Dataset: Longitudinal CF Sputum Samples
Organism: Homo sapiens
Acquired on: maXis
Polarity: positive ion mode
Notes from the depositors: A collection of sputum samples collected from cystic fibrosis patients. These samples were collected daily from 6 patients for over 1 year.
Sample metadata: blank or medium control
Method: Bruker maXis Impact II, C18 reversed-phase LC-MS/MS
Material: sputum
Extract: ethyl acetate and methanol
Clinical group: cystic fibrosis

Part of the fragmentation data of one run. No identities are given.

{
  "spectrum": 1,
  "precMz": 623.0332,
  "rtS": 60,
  "mz": [289.9445, 331.9554, 351.9625, 393.9724, 413.9777, 415.9739, 455.9877, 457.9829, 475.9932, 477.9905, 540.0083, 541.0140, 558.0166, 623.0345],
  "intensity": [8.68, 6.86, 8.59, 30.96, 13.93, 17.19, 15.05, 8.27, 24.05, 35.60, 100.00, 12.34, 37.06, 80.39]
}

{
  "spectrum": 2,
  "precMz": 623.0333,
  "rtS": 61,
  "mz": [289.9455, 331.9541, 351.9603, 393.9688, 415.9715, 455.9895, 457.9843, 475.9933, 477.9915, 478.9931, 540.0065, 541.0084, 558.0187, 623.0333],
  "intensity": [9.63, 17.96, 8.15, 16.49, 12.67, 16.49, 6.12, 23.04, 42.85, 8.19, 100.00, 10.22, 28.11, 85.77]
}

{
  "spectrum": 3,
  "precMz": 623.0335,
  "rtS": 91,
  "mz": [289.9423, 291.9392, 331.9557, 351.9589, 393.9717, 413.9780, 415.9745, 455.9907, 475.9926, 477.9908, 540.0072, 541.0111, 558.0164, 623.0324],
  "intensity": [6.54, 8.09, 12.12, 6.64, 15.73, 17.32, 16.33, 19.70, 28.10, 39.58, 100.00, 9.33, 34.96, 85.78]
}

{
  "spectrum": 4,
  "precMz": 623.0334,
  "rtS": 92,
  "mz": [289.9411, 331.9557, 351.9641, 352.9438, 393.9705, 413.9764, 415.9739, 455.9900, 475.9970, 477.9901, 540.0074, 541.0076, 558.0203, 623.0327],
  "intensity": [7.26, 9.15, 7.89, 6.40, 23.64, 25.65, 17.27, 18.77, 19.16, 42.67, 92.16, 6.99, 46.03, 100.00]
}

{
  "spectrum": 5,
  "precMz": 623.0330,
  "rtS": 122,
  "mz": [289.9462, 331.9556, 351.9622, 373.9646, 393.9704, 413.9798, 415.9745, 455.9882, 475.9957, 477.9927, 540.0060, 541.0093, 558.0164, 623.0331],
  "intensity": [8.87, 13.85, 8.17, 9.83, 27.16, 13.03, 18.41, 21.81, 28.52, 44.47, 100.00, 15.05, 50.16, 86.99]
}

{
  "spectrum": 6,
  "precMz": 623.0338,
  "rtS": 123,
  "mz": [289.9455, 331.9578, 351.9604, 393.9718, 413.9811, 415.9728, 455.9905, 457.9805, 475.9969, 477.9904, 540.0070, 541.0083, 558.0186, 623.0341],
  "intensity": [6.79, 11.69, 8.15, 27.46, 13.27, 13.71, 17.45, 6.84, 19.59, 41.25, 97.88, 10.81, 41.33, 100.00]
}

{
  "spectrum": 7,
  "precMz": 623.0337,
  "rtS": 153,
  "mz": [289.9481, 291.9407, 331.9530, 393.9729, 413.9790, 415.9750, 455.9892, 475.9945, 477.9911, 540.0075, 541.0048, 558.0167, 559.0210, 623.0320],
  "intensity": [7.05, 6.93, 8.84, 21.48, 12.94, 11.54, 26.70, 22.38, 33.75, 100.00, 7.62, 33.71, 7.27, 88.42]
}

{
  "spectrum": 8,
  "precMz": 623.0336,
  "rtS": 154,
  "mz": [290.9285, 331.9520, 351.9633, 393.9734, 413.9770, 415.9748, 455.9922, 475.9954, 477.9919, 540.0060, 541.0085, 558.0194, 559.0168, 623.0327],
  "intensity": [7.63, 8.39, 12.78, 25.56, 22.21, 15.88, 17.07, 27.99, 46.34, 100.00, 10.35, 44.25, 7.87, 96.70]
}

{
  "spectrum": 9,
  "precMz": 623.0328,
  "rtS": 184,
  "mz": [331.9574, 349.9700, 351.9626, 393.9683, 413.9786, 415.9761, 416.9659, 455.9902, 475.9968, 477.9906, 540.0072, 541.0125, 558.0165, 623.0303],
  "intensity": [8.28, 7.21, 11.79, 19.88, 15.64, 12.18, 6.87, 20.80, 29.20, 43.12, 100.00, 15.40, 35.95, 95.72]
}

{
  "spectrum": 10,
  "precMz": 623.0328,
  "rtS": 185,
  "mz": [331.9571, 333.9543, 393.9697, 413.9767, 415.9736, 455.9888, 457.9837, 475.9950, 476.9981, 477.9911, 540.0084, 541.0118, 558.0178, 623.0325],
  "intensity": [11.77, 6.50, 22.54, 12.53, 9.30, 14.62, 6.88, 23.92, 7.46, 42.28, 91.04, 15.05, 41.96, 100.00]
}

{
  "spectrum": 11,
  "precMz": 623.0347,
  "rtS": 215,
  "mz": [290.9259, 331.9568, 333.9512, 393.9692, 413.9756, 415.9721, 455.9903, 457.9872, 475.9986, 477.9905, 540.0060, 541.0101, 558.0175, 623.0295],
  "intensity": [8.00, 15.61, 4.98, 27.04, 10.15, 12.83, 14.98, 7.95, 29.11, 31.79, 100.00, 13.69, 36.09, 78.73]
}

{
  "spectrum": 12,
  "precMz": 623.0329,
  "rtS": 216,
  "mz": [289.9435, 291.9397, 331.9550, 351.9633, 393.9716, 413.9785, 415.9771, 455.9879, 475.9923, 477.9923, 540.0067, 541.0151, 558.0174, 623.0340],
  "intensity": [8.20, 8.25, 12.40, 7.76, 26.72, 14.50, 15.08, 14.65, 19.63, 31.99, 100.00, 10.11, 34.47, 92.65]
}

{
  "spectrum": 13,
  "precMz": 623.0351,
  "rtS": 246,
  "mz": [125.9884, 289.9413, 331.9510, 351.9578, 393.9715, 413.9767, 415.9728, 455.9891, 475.9977, 477.9912, 540.0067, 541.0111, 558.0188, 623.0322],
  "intensity": [7.69, 11.22, 14.14, 6.85, 25.64, 18.06, 10.27, 18.34, 25.29, 55.65, 100.00, 12.73, 39.67, 87.15]
}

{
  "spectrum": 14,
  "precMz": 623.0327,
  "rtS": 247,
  "mz": [331.9543, 349.9586, 353.9528, 393.9710, 413.9788, 415.9737, 455.9840, 457.9815, 475.9949, 477.9878, 540.0076, 541.0092, 558.0152, 623.0321],
  "intensity": [15.07, 8.57, 7.80, 23.89, 21.06, 13.57, 22.45, 7.84, 29.27, 36.39, 100.00, 9.60, 36.86, 94.22]
}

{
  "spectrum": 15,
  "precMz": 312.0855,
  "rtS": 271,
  "mz": [108.0409, 127.0467, 149.0079, 154.0569, 155.0668, 156.0098, 156.0746, 157.0099, 173.0570, 181.0824, 218.0209, 237.1041, 245.1005, 312.0821],
  "intensity": [41.48, 5.83, 5.72, 8.72, 4.88, 37.89, 100.00, 6.51, 8.66, 5.56, 16.75, 4.25, 19.31, 3.94]
}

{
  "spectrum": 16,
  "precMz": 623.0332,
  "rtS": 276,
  "mz": [290.9309, 331.9535, 333.9490, 351.9638, 393.9743, 413.9781, 415.9736, 455.9891, 475.9940, 477.9905, 540.0086, 541.0101, 558.0149, 623.0330],
  "intensity": [6.40, 12.24, 6.54, 8.05, 21.71, 11.86, 16.38, 18.69, 18.17, 38.70, 100.00, 11.62, 30.93, 86.96]
}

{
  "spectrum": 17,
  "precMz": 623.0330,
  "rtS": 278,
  "mz": [291.9402, 331.9580, 351.9629, 393.9734, 413.9796, 415.9734, 455.9878, 475.9948, 477.9896, 540.0072, 541.0075, 558.0180, 559.0159, 623.0325],
  "intensity": [7.90, 14.91, 6.75, 19.71, 19.92, 23.02, 18.12, 29.27, 27.88, 100.00, 11.46, 34.97, 9.10, 81.44]
}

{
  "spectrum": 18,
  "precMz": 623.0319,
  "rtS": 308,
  "mz": [289.9438, 331.9557, 351.9619, 393.9730, 413.9760, 415.9748, 455.9870, 457.9908, 475.9967, 477.9858, 540.0053, 541.0090, 558.0166, 623.0323],
  "intensity": [10.24, 9.56, 12.53, 17.25, 10.73, 10.24, 16.13, 11.79, 23.46, 28.51, 89.98, 8.97, 26.21, 100.00]
}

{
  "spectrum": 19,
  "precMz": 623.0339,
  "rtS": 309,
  "mz": [291.9391, 331.9542, 351.9598, 353.9614, 393.9740, 413.9773, 415.9701, 455.9861, 475.9923, 477.9884, 540.0071, 541.0106, 558.0204, 623.0336],
  "intensity": [8.52, 16.44, 12.93, 6.36, 23.25, 11.98, 8.17, 18.90, 21.04, 35.74, 100.00, 10.73, 25.41, 88.09]
}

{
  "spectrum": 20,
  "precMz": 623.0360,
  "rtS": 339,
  "mz": [289.9458, 331.9550, 351.9633, 353.9569, 393.9764, 413.9821, 415.9758, 455.9866, 457.9846, 475.9970, 477.9922, 540.0057, 558.0189, 623.0323],
  "intensity": [9.81, 10.57, 13.35, 9.86, 16.36, 10.87, 13.88, 19.08, 9.51, 28.87, 46.89, 96.30, 34.79, 100.00]
}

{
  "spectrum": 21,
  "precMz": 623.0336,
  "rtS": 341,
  "mz": [289.9438, 331.9530, 351.9585, 393.9709, 413.9768, 415.9766, 455.9868, 457.9830, 475.9967, 477.9903, 540.0103, 541.0164, 558.0190, 623.0330],
  "intensity": [9.77, 9.95, 11.83, 24.82, 15.84, 18.46, 20.99, 7.94, 21.96, 37.90, 100.00, 6.23, 40.19, 99.68]
}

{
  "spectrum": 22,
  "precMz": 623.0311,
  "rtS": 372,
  "mz": [289.9456, 331.9551, 351.9577, 393.9714, 413.9789, 415.9794, 455.9872, 475.9930, 477.9924, 478.9945, 540.0083, 541.0106, 558.0168, 623.0321],
  "intensity": [9.46, 12.36, 13.88, 18.40, 16.79, 11.69, 24.95, 15.55, 34.28, 6.60, 100.00, 16.45, 28.03, 82.23]
}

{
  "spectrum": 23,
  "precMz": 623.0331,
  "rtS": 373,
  "mz": [289.9435, 311.9522, 331.9578, 353.9532, 393.9718, 413.9783, 415.9764, 455.9865, 475.9887, 477.9933, 540.0050, 541.0076, 558.0203, 623.0303],
  "intensity": [12.44, 7.89, 8.96, 10.90, 31.02, 18.32, 15.11, 16.98, 25.81, 47.13, 100.00, 9.16, 48.61, 85.99]
}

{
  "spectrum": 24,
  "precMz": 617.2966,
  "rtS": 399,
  "mz": [95.0797, 123.0396, 123.0825, 179.0649, 181.0843, 195.0981, 331.9514, 393.9671, 411.9828, 455.9931, 475.9959, 477.9877, 540.0073, 558.0201],
  "intensity": [15.60, 25.00, 14.95, 30.98, 17.74, 19.02, 25.85, 19.02, 20.51, 28.00, 60.45, 83.54, 100.00, 63.04]
}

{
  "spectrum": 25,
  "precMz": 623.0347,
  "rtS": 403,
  "mz": [291.9361, 331.9573, 333.9502, 351.9556, 393.9704, 413.9828, 415.9739, 455.9873, 475.9958, 477.9914, 540.0058, 541.0096, 558.0157, 623.0332],
  "intensity": [8.05, 7.22, 7.66, 11.12, 19.68, 18.59, 19.99, 20.12, 30.03, 33.08, 94.87, 15.58, 39.80, 100.00]
}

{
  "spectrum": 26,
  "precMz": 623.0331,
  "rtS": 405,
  "mz": [137.0559, 311.9547, 331.9576, 353.9570, 393.9717, 413.9742, 415.9714, 455.9915, 475.9946, 477.9936, 540.0082, 541.0098, 558.0184, 623.0331],
  "intensity": [8.77, 9.21, 13.38, 10.18, 20.44, 14.72, 12.34, 37.90, 20.44, 56.48, 100.00, 12.78, 50.52, 86.96]
}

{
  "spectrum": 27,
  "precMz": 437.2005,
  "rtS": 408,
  "mz": [123.0434, 137.0557, 165.0561, 203.0263, 205.0787, 251.0889, 267.1235, 435.2338, 437.1963],
  "intensity": [6.28, 8.68, 6.09, 5.26, 8.86, 7.11, 8.50, 7.20, 100.00]
}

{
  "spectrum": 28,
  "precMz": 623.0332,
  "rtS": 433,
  "mz": [123.0396, 237.1098, 331.9528, 393.9759, 413.9736, 455.9928, 457.9795, 475.9948, 477.9887, 540.0061, 541.0081, 558.0145, 602.0135, 623.0300],
  "intensity": [10.87, 9.14, 10.01, 18.48, 9.47, 17.21, 8.47, 26.89, 35.96, 91.76, 9.07, 32.01, 9.07, 100.00]
}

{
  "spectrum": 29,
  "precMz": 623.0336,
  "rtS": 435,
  "mz": [123.0383, 331.9531, 393.9710, 413.9793, 415.9751, 455.9872, 457.9806, 475.9978, 477.9917, 540.0052, 541.0095, 558.0164, 559.0207, 623.0294],
  "intensity": [9.40, 9.85, 27.30, 14.92, 16.34, 22.99, 9.62, 22.16, 28.57, 100.00, 19.85, 27.38, 11.87, 97.90]
}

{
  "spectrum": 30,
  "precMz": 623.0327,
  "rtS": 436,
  "mz": [309.9523, 351.9584, 353.9632, 391.9741, 393.9751, 413.9785, 415.9715, 455.9921, 475.9958, 477.9917, 540.0080, 541.0106, 558.0173, 623.0342],
  "intensity": [10.15, 12.95, 8.73, 9.65, 16.23, 14.74, 17.17, 15.30, 31.32, 37.54, 100.00, 14.02, 36.34, 83.45]
}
